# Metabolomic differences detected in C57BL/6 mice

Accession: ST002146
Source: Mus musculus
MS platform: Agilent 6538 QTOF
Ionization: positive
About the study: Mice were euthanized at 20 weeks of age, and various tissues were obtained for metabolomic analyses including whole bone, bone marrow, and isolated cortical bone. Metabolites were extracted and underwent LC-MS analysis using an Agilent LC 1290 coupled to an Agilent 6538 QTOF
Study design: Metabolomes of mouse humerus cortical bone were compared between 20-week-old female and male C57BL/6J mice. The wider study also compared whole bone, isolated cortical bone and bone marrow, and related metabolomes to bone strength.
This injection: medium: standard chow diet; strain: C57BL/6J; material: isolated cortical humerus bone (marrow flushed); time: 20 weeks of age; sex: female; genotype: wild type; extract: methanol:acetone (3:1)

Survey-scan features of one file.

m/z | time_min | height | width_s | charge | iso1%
583.957 | 5.16 | 2.0e3 | 8 | - | -
302.977 | 5.16 | 1.7e3 | 12 | - | -
882.513 | 5.16 | 1.7e3 | 18 | - | -
561.296 | 5.16 | 1.4e3 | 11 | - | -
133.076 | 5.18 | 9.4e3 | 8 | - | -
498.332 | 5.18 | 5.7e3 | 10 | 1 | 38
458.302 | 5.18 | 5.6e3 | 11 | - | -
858.516 | 5.18 | 5.2e3 | 20 | - | -
840.561 | 5.18 | 3.9e3 | 27 | 1 | 59
835.520 | 5.18 | 3.5e3 | 12 | - | -
504.281 | 5.18 | 3.4e3 | 15 | - | -
140.140 | 5.18 | 3.1e3 | 12 | - | -
175.118 | 5.18 | 3.0e3 | 20 | - | -
198.125 | 5.18 | 3.0e3 | 30 | - | -
520.283 | 5.18 | 2.3e3 | 5 | - | -
268.262 | 5.18 | 2.0e3 | 19 | - | -
369.205 | 5.18 | 1.9e3 | 8 | - | -
361.183 | 5.18 | 1.9e3 | 15 | - | -
528.334 | 5.18 | 1.9e3 | 10 | - | -
507.277 | 5.18 | 1.7e3 | 12 | - | -
884.530 | 5.18 | 1.4e3 | 22 | - | -
137.106 | 5.20 | 1.0e4 | 177 | - | -
222.143 | 5.20 | 7.3e3 | 16 | - | -
195.972 | 5.20 | 5.3e3 | 12 | - | -
406.123 | 5.20 | 3.8e3 | 20 | - | -
784.506 | 5.20 | 2.6e3 | 26 | - | -
483.354 | 5.20 | 2.4e3 | 11 | - | -
549.258 | 5.20 | 2.4e3 | 11 | - | -
363.984 | 5.20 | 2.3e3 | 7 | - | -
550.326 | 5.20 | 2.2e3 | 12 | - | -
601.329 | 5.20 | 2.1e3 | 26 | - | -
350.210 | 5.20 | 2.0e3 | 5 | - | -
567.319 | 5.20 | 1.7e3 | 11 | - | -
569.259 | 5.20 | 1.6e3 | 5 | - | -
573.299 | 5.20 | 1.6e3 | 16 | - | -
135.102 | 5.20 | 1.5e3 | 12 | - | -
875.491 | 5.20 | 1.5e3 | 18 | - | -
885.535 | 5.20 | 1.4e3 | 8 | - | -
282.043 | 5.23 | 9.1e3 | 20 | - | -
814.546 | 5.23 | 6.4e3 | 19 | 1 | 42
